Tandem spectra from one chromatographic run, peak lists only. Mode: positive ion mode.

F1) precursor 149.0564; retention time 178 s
84.077: 6
91.973: 5
99.003: 5
104.007: 3
105.033: 17
122.016: 4
130.084: 4
131.014: 4
131.045: 5
131.088: 3
132.003: 9
149.059: 100

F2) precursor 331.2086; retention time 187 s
86.095: 8
99.082: 9
120.073: 14
144.959: 9
149.058: 100
183.067: 9
185.077: 7
208.086: 8
211.139: 7
228.072: 8
243.118: 9
255.110: 9
263.073: 9
270.041: 9
287.973: 7
293.946: 8
302.147: 9
305.057: 9
305.133: 9
329.001: 7
329.190: 20
331.210: 97

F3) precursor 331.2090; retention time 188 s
83.055: 9
87.101: 5
139.112: 4
140.070: 5
149.060: 61
194.109: 6
213.127: 4
234.039: 6
235.134: 4
239.180: 6
242.047: 5
244.925: 5
250.918: 7
260.045: 4
285.989: 5
290.120: 4
290.313: 5
302.952: 4
306.942: 5
310.115: 4
329.195: 17
331.210: 100

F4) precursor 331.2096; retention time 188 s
80.021: 2
116.984: 2
145.034: 2
149.059: 46
150.082: 2
177.016: 2
185.137: 2
192.909: 2
242.081: 2
251.104: 2
263.073: 3
269.140: 2
271.160: 4
273.973: 2
276.066: 2
307.704: 2
314.115: 2
316.148: 3
323.165: 2
326.271: 2
329.200: 9
331.210: 100

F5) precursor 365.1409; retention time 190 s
86.096: 8
120.084: 9
137.097: 9
145.052: 7
153.057: 8
185.060: 8
189.008: 8
198.100: 8
217.046: 7
229.094: 8
245.132: 8
249.064: 9
251.933: 7
266.939: 7
288.190: 7
290.225: 8
312.069: 7
340.993: 9
349.170: 9
353.380: 7
356.209: 9
365.138: 100

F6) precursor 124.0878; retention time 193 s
81.069: 6
84.957: 5
113.966: 6
124.087: 100

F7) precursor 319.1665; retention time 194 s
122.069: 14
138.090: 13
148.077: 50
149.083: 23
166.050: 13
166.089: 100
174.088: 14
190.085: 14
194.081: 63
213.040: 11
216.101: 15
258.129: 14
271.154: 18
272.143: 14
273.165: 23
291.169: 17
301.158: 74
303.024: 11
304.109: 24
313.848: 11
317.145: 12
319.170: 56

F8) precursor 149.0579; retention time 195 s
105.020: 9
105.032: 8
106.036: 5
121.029: 4
133.964: 9
149.060: 100

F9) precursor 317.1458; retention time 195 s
80.947: 5
105.036: 20
136.074: 8
138.003: 5
143.070: 6
148.075: 23
149.060: 100
150.068: 7
166.084: 25
176.064: 5
179.111: 5
194.081: 36
196.010: 6
212.981: 5
232.928: 8
254.135: 5
255.138: 6
266.870: 5
271.146: 12
289.157: 6
299.134: 11
317.149: 16

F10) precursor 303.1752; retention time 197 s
95.085: 3
120.083: 5
122.062: 3
124.076: 24
125.079: 5
134.098: 4
140.069: 5
143.110: 3
166.081: 5
170.109: 4
180.102: 100
181.106: 21
200.067: 3
214.094: 5
217.945: 3
228.113: 6
238.099: 5
256.091: 10
256.120: 4
285.132: 3
293.021: 6
300.167: 4

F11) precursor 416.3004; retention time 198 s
85.026: 6
123.118: 9
149.132: 4
157.095: 5
158.118: 4
161.112: 4
164.084: 6
178.967: 4
201.082: 5
201.133: 6
214.007: 4
238.058: 4
249.213: 7
294.115: 4
303.170: 7
354.922: 4
377.098: 4
382.236: 4
391.106: 9
414.118: 5
414.282: 36
416.297: 100

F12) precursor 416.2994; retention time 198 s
99.042: 5
117.072: 5
136.968: 5
201.006: 6
202.077: 6
222.093: 5
233.124: 6
238.044: 5
271.012: 6
272.989: 5
299.143: 5
305.913: 6
319.156: 5
321.191: 13
351.401: 6
355.090: 8
361.943: 6
374.163: 6
375.088: 5
379.223: 6
414.281: 13
416.300: 100

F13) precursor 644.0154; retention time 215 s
80.950: 11
83.021: 9
125.098: 8
162.075: 9
178.824: 11
196.022: 8
203.106: 9
278.114: 15
319.243: 8
337.108: 12
388.106: 9
436.105: 10
447.459: 9
468.561: 9
478.764: 9
497.247: 11
498.149: 10
546.829: 9
564.247: 9
569.151: 10
641.351: 10
644.016: 100

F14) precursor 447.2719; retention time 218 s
84.078: 7
98.962: 8
125.085: 10
148.110: 7
153.096: 10
159.012: 6
165.120: 7
172.105: 6
206.930: 8
225.040: 6
229.070: 9
238.165: 6
267.073: 9
287.133: 7
289.981: 7
324.889: 6
355.258: 6
382.666: 6
430.006: 8
430.335: 7
445.256: 19
447.270: 100

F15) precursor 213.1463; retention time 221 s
93.070: 5
111.079: 9
116.104: 7
139.114: 6
143.998: 14
161.978: 11
165.988: 6
171.979: 7
196.131: 6
213.146: 100

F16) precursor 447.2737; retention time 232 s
86.095: 6
130.086: 7
133.065: 6
145.019: 6
145.100: 6
189.083: 7
190.087: 6
206.125: 6
227.140: 6
243.152: 6
245.149: 6
295.951: 6
313.122: 7
324.108: 6
353.246: 6
356.137: 8
404.030: 7
405.061: 7
408.066: 9
444.757: 6
445.259: 7
447.279: 100

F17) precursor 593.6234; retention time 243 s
89.058: 18
102.067: 13
115.069: 7
133.087: 12
147.100: 7
164.071: 11
175.104: 9
177.115: 24
204.082: 8
209.268: 9
212.896: 7
261.172: 12
272.859: 8
321.136: 7
331.198: 8
343.165: 100
344.169: 34
383.694: 8
467.235: 16
590.292: 14
591.255: 8
591.317: 49

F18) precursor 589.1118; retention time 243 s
87.042: 12
89.059: 13
117.091: 11
133.083: 12
177.114: 17
180.101: 8
199.122: 11
239.125: 13
331.148: 8
343.166: 100
344.169: 43
345.165: 9
393.218: 8
462.205: 10
463.213: 8
464.206: 10
465.224: 8
466.246: 9
467.246: 11
495.099: 8
525.550: 11
587.285: 25

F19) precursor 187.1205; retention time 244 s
75.024: 11
99.062: 7
116.001: 9
127.111: 9
140.998: 8
145.043: 11
146.061: 9
153.864: 5
153.997: 6
162.987: 6
163.942: 7
166.000: 6
173.995: 7
177.020: 9
181.945: 6
183.017: 5
187.119: 100

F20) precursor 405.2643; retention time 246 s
119.089: 9
157.108: 10
161.100: 8
166.092: 10
188.114: 18
189.098: 9
197.012: 9
211.147: 17
250.158: 10
253.164: 19
292.969: 9
317.177: 8
333.233: 8
360.057: 9
363.022: 11
369.240: 19
370.242: 12
371.261: 9
377.110: 10
383.163: 12
392.139: 8
405.261: 100

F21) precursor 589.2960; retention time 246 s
164.076: 4
224.127: 5
241.168: 4
307.155: 5
333.189: 5
343.109: 5
343.167: 100
344.168: 16
345.166: 7
346.188: 19
347.195: 5
395.314: 5
404.193: 5
406.210: 6
462.204: 13
464.220: 23
465.232: 29
466.231: 17
467.237: 12
506.803: 5
587.295: 13
589.300: 44

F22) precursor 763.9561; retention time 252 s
89.060: 45
102.067: 24
124.081: 17
131.070: 20
133.084: 100
155.095: 15
177.112: 70
199.124: 15
212.135: 16
221.139: 40
227.107: 11
243.156: 23
263.135: 16
265.163: 22
285.134: 13
287.848: 11
299.132: 12
351.855: 10
372.983: 10
419.221: 10
628.628: 11
762.228: 11

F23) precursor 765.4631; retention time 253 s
87.041: 7
89.058: 64
102.068: 11
131.071: 8
133.085: 100
146.095: 11
155.101: 7
166.090: 10
168.111: 16
177.113: 30
190.128: 9
200.126: 9
221.141: 23
231.130: 7
243.151: 14
265.164: 11
298.175: 7
335.219: 9
406.146: 8
574.344: 8
591.354: 7
759.475: 7

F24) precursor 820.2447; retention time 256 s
80.055: 19
87.042: 18
89.058: 41
102.068: 12
119.084: 14
124.078: 24
133.086: 100
146.095: 43
177.114: 75
199.127: 21
221.135: 30
232.096: 14
243.148: 31
254.139: 20
309.186: 22
327.199: 18
398.089: 12
416.249: 18
716.029: 13
817.985: 22
818.730: 13
820.233: 16

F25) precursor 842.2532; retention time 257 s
87.043: 17
89.058: 50
102.067: 34
125.083: 9
131.070: 12
133.084: 100
144.076: 13
146.094: 28
155.098: 35
175.094: 16
177.113: 60
221.137: 27
243.154: 25
257.132: 10
265.163: 16
286.182: 11
292.839: 12
348.965: 10
389.242: 10
515.276: 10
708.202: 11
842.242: 25

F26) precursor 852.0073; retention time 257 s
87.044: 18
89.056: 47
117.088: 22
124.080: 40
133.087: 100
146.092: 49
155.097: 14
161.117: 14
166.902: 14
167.090: 14
175.096: 22
177.112: 55
188.107: 18
221.137: 39
232.132: 23
243.148: 27
265.165: 49
307.175: 15
309.192: 35
426.236: 14
845.408: 13
850.498: 14

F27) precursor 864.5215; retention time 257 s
87.043: 16
89.058: 100
102.067: 27
124.080: 44
133.085: 55
144.075: 20
146.090: 28
161.118: 14
166.962: 11
177.109: 25
199.123: 38
203.127: 12
204.769: 12
212.133: 16
221.139: 47
265.164: 32
545.144: 11
840.636: 13
851.974: 11
861.022: 12
862.273: 12
862.742: 23

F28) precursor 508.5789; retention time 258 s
80.053: 23
87.042: 25
89.058: 100
102.067: 53
117.089: 21
124.057: 16
124.079: 39
133.087: 88
146.094: 22
155.097: 29
166.092: 37
168.104: 25
175.080: 16
177.113: 28
188.101: 21
210.110: 19
218.103: 20
254.141: 21
419.240: 20
481.256: 18
505.334: 54
506.339: 40

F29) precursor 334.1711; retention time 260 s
96.050: 18
110.060: 18
113.138: 21
126.971: 16
129.070: 14
131.079: 21
149.061: 100
150.061: 16
196.094: 20
213.106: 23
228.148: 15
229.191: 17
231.063: 18
237.894: 22
255.156: 26
265.073: 15
284.068: 20
288.989: 13
290.100: 16
321.250: 16
325.169: 15
334.172: 50

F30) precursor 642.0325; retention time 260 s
80.054: 18
87.041: 13
89.059: 100
102.067: 26
124.079: 22
133.085: 97
144.075: 18
146.095: 19
166.089: 50
168.105: 23
177.112: 69
188.103: 27
199.123: 18
210.114: 24
221.119: 13
221.138: 18
232.127: 19
243.148: 18
254.142: 17
276.154: 14
283.179: 11
613.347: 12

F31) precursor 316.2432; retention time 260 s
77.036: 4
85.027: 19
101.019: 5
105.029: 18
107.039: 5
127.075: 5
149.058: 100
149.191: 5
150.065: 10
166.085: 7
201.010: 4
201.034: 5
213.094: 9
214.243: 5
221.171: 5
225.027: 7
237.149: 6
255.168: 5
257.167: 5
258.172: 5
265.069: 5
316.243: 27

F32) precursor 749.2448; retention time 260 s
80.055: 13
87.040: 18
89.058: 100
102.067: 30
117.090: 20
124.078: 30
133.085: 90
144.075: 12
146.092: 25
155.099: 14
164.100: 11
166.090: 16
168.106: 20
177.110: 40
199.124: 30
212.130: 10
221.134: 40
222.140: 13
243.151: 32
265.163: 16
746.010: 10
746.844: 12

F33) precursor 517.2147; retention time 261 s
80.052: 22
89.058: 23
102.068: 19
124.830: 7
133.083: 36
142.093: 9
142.937: 100
146.093: 19
160.947: 11
166.086: 7
175.089: 7
177.108: 32
199.120: 10
211.146: 8
219.087: 7
248.921: 9
327.207: 11
406.014: 10
449.080: 7
473.276: 8
515.101: 7
517.218: 44

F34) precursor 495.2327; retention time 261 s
80.051: 5
89.061: 7
133.086: 16
166.088: 5
174.981: 8
177.106: 5
180.782: 7
232.125: 7
234.126: 7
263.139: 7
263.988: 6
279.157: 6
357.271: 8
380.256: 7
386.031: 7
397.269: 100
398.270: 19
398.852: 6
415.272: 9
417.337: 6
442.983: 7
489.744: 9

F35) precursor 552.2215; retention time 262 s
80.053: 55
87.042: 14
89.058: 94
102.067: 39
124.078: 63
133.084: 100
146.091: 20
155.099: 16
166.089: 19
168.105: 21
177.109: 42
188.101: 19
221.136: 34
395.221: 24
413.231: 54
431.241: 23
449.255: 14
493.190: 33
511.197: 53
512.200: 16
529.207: 100
530.211: 28

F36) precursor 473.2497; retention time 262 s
80.055: 6
102.067: 5
109.101: 3
124.077: 6
135.116: 5
149.132: 4
159.115: 4
161.124: 3
163.145: 8
175.147: 7
189.139: 4
193.118: 4
195.136: 6
207.132: 4
233.283: 3
275.204: 3
289.210: 4
357.273: 100
358.279: 23
359.284: 9
375.285: 12
376.283: 4

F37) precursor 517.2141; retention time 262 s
89.058: 10
102.064: 9
124.078: 15
131.068: 13
133.084: 19
135.048: 9
137.064: 15
142.937: 100
155.097: 17
160.948: 20
166.086: 16
177.111: 12
188.099: 12
221.135: 11
236.120: 11
249.111: 13
297.153: 9
306.147: 10
315.931: 9
346.139: 9
387.180: 9
499.272: 10

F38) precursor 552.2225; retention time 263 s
80.051: 10
89.058: 22
102.063: 16
124.079: 29
133.084: 57
146.092: 13
155.096: 11
168.105: 9
177.110: 23
199.125: 11
395.222: 20
396.226: 15
413.230: 71
414.231: 10
431.243: 36
449.247: 9
493.188: 30
495.190: 9
511.195: 32
529.206: 100
530.210: 22
531.202: 9

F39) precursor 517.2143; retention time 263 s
89.058: 15
133.082: 45
142.936: 100
143.171: 6
144.075: 7
160.949: 9
166.088: 10
188.100: 11
191.084: 9
204.065: 9
221.142: 8
227.111: 6
233.786: 6
252.123: 7
266.118: 7
284.128: 6
327.353: 8
377.099: 9
381.309: 8
383.189: 7
455.547: 10
517.212: 66

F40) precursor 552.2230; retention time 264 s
80.050: 4
89.057: 11
102.066: 7
124.080: 10
133.085: 25
177.106: 8
395.223: 9
396.223: 4
413.234: 25
414.230: 8
415.245: 6
431.242: 13
432.245: 4
449.249: 5
493.189: 15
494.193: 5
511.197: 19
512.212: 5
529.208: 100
530.208: 25
531.211: 5
552.220: 4

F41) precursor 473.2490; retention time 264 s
124.083: 4
133.098: 7
135.116: 6
148.118: 4
161.129: 3
193.123: 5
195.134: 9
201.162: 9
215.180: 5
216.176: 5
223.859: 4
243.173: 5
243.206: 5
247.161: 5
275.195: 6
283.031: 3
357.273: 100
358.243: 5
358.280: 39
375.282: 26
408.048: 4
411.196: 4

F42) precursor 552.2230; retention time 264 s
89.058: 7
102.067: 4
124.078: 4
133.083: 12
146.091: 7
163.147: 3
177.115: 4
201.161: 6
395.220: 19
396.223: 5
413.231: 30
414.241: 6
431.247: 11
449.252: 4
493.186: 25
494.202: 6
511.100: 3
511.199: 21
512.198: 8
529.207: 100
530.206: 32
531.210: 9

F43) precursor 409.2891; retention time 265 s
93.071: 5
123.075: 5
131.086: 4
133.097: 8
147.116: 13
159.115: 10
161.126: 8
177.134: 6
203.128: 3
205.076: 4
207.138: 5
209.134: 6
213.158: 6
227.172: 5
273.185: 4
337.251: 16
355.221: 9
355.260: 100
356.262: 37
373.268: 84
374.274: 25
391.272: 11

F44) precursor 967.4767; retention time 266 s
201.170: 4
229.158: 4
258.929: 4
357.273: 14
365.156: 3
379.255: 7
397.268: 100
398.204: 4
398.272: 23
399.277: 6
414.503: 4
415.279: 4
423.024: 3
493.165: 4
495.229: 7
496.242: 4
621.142: 4
733.362: 4
869.502: 5
887.497: 4
888.535: 6
967.475: 8

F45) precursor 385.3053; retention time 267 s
85.028: 7
129.090: 13
147.117: 8
155.056: 6
159.116: 8
163.115: 7
179.144: 8
187.147: 18
205.154: 7
227.184: 6
240.180: 8
242.193: 10
255.208: 13
320.724: 6
323.268: 6
328.080: 7
349.284: 17
350.288: 8
367.287: 12
368.297: 6
383.083: 6
385.304: 100

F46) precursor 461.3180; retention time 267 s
102.067: 6
110.068: 4
121.107: 5
128.104: 5
145.051: 6
249.091: 4
262.130: 5
275.166: 4
296.086: 4
317.150: 4
331.210: 5
333.215: 4
341.109: 4
341.187: 5
367.118: 4
372.851: 6
385.306: 4
395.300: 7
402.229: 4
425.203: 4
459.810: 4
461.317: 100

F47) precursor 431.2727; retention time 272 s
136.060: 2
137.057: 1
154.099: 2
195.086: 1
215.119: 1
254.199: 2
284.167: 1
295.159: 2
312.177: 1
331.693: 3
342.071: 1
355.261: 2
365.190: 1
378.937: 1
393.211: 2
397.141: 2
405.694: 2
411.223: 2
420.281: 2
429.253: 3
429.282: 2
431.272: 100

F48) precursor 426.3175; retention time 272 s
131.086: 3
133.098: 4
145.101: 6
147.114: 4
157.104: 3
159.112: 3
195.140: 3
199.142: 4
214.166: 4
239.175: 5
245.145: 3
259.166: 4
319.244: 4
337.253: 7
355.260: 100
356.264: 24
373.270: 34
374.273: 7
391.278: 4
393.204: 6
411.217: 5
421.761: 3

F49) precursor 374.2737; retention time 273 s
119.083: 3
145.100: 5
147.115: 3
157.099: 3
159.115: 6
171.114: 2
173.129: 3
185.131: 4
199.146: 7
213.161: 6
227.140: 3
227.179: 4
239.178: 10
245.151: 8
254.201: 6
255.206: 3
319.239: 4
337.251: 4
355.261: 100
356.263: 28
357.266: 4
374.273: 9

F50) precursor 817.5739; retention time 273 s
173.132: 2
199.145: 3
213.163: 2
227.178: 3
245.153: 2
247.167: 3
254.198: 3
273.184: 2
313.215: 2
319.240: 2
337.254: 4
355.260: 100
356.262: 28
357.269: 4
373.270: 62
374.275: 17
375.271: 2
391.281: 3
781.550: 5
799.565: 5
800.565: 3
817.572: 19

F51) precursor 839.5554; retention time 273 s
338.256: 1
355.262: 18
356.263: 8
357.270: 2
358.270: 1
373.271: 7
374.277: 4
375.280: 1
426.318: 4
427.324: 3
429.271: 1
431.273: 100
432.278: 26
433.282: 5
449.282: 12
450.288: 3
465.243: 2
632.406: 2
632.913: 2
818.575: 2
819.586: 1
839.558: 24

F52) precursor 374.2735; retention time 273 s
131.084: 3
133.099: 3
145.101: 5
157.101: 3
159.116: 6
183.117: 3
185.130: 4
199.146: 6
213.162: 7
227.177: 4
239.178: 10
245.150: 7
254.201: 6
255.204: 4
259.168: 3
273.184: 4
319.237: 3
337.250: 7
355.260: 100
356.263: 31
357.267: 4
374.272: 10

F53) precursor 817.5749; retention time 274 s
159.112: 5
229.152: 6
239.172: 6
245.153: 10
246.956: 5
260.173: 6
261.181: 7
319.240: 6
355.260: 95
356.221: 6
356.264: 34
373.270: 100
374.272: 29
391.265: 7
431.289: 5
518.115: 5
674.676: 6
677.119: 6
781.560: 5
799.555: 14
800.567: 7
817.576: 48

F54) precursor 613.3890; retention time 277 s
125.016: 12
154.930: 16
172.941: 13
203.082: 13
257.240: 14
301.159: 13
311.139: 17
311.270: 13
313.155: 14
365.323: 18
383.279: 15
383.331: 100
384.332: 39
395.232: 18
399.321: 13
401.336: 21
413.234: 39
431.241: 19
488.213: 17
511.198: 28
529.203: 60
611.286: 18

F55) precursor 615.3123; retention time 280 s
154.931: 13
172.941: 12
202.083: 24
283.111: 12
313.151: 76
314.149: 13
316.987: 11
325.151: 24
365.323: 11
384.327: 17
395.221: 14
401.335: 11
413.230: 59
414.236: 18
449.252: 15
493.187: 32
511.197: 52
529.220: 15
552.232: 14
577.369: 13
613.295: 33
615.309: 100

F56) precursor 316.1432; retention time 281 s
83.082: 6
105.035: 14
124.071: 11
149.060: 100
150.060: 11
171.084: 7
180.102: 33
186.023: 6
190.096: 6
220.114: 6
222.035: 7
224.055: 6
225.055: 6
240.055: 18
241.196: 6
256.262: 6
258.053: 13
274.139: 6
303.172: 12
304.132: 6
314.119: 6
316.147: 9

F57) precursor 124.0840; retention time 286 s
83.060: 4
84.959: 5
124.085: 100

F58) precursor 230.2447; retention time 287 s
81.067: 7
86.096: 6
115.959: 6
125.056: 4
136.095: 5
146.023: 5
149.937: 5
158.929: 4
169.121: 4
186.113: 8
187.035: 4
204.932: 5
210.992: 7
230.247: 100

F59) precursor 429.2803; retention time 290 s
81.070: 10
85.069: 9
116.059: 7
121.102: 8
136.059: 6
145.995: 6
147.118: 7
177.105: 9
182.075: 7
185.124: 7
198.022: 9
203.026: 7
206.988: 7
227.177: 6
228.193: 6
280.192: 7
310.006: 6
330.173: 6
413.247: 8
413.307: 11
427.250: 10
429.282: 100

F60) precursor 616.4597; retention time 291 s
133.085: 30
163.148: 30
182.966: 31
204.974: 45
243.941: 50
245.940: 40
246.917: 47
248.913: 29
274.928: 51
287.948: 72
288.928: 32
365.325: 34
383.324: 100
384.329: 51
413.980: 33
475.989: 50
477.988: 32
539.998: 44
558.002: 31
599.425: 47
600.434: 30
616.455: 90

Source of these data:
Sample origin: Homo sapiens
Mass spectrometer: impact
Method: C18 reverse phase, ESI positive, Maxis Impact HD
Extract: ethanol-water (9:1)
Material: feces
Time: day 6
Clinical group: healthy
Data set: Malawi Legume Study
Repository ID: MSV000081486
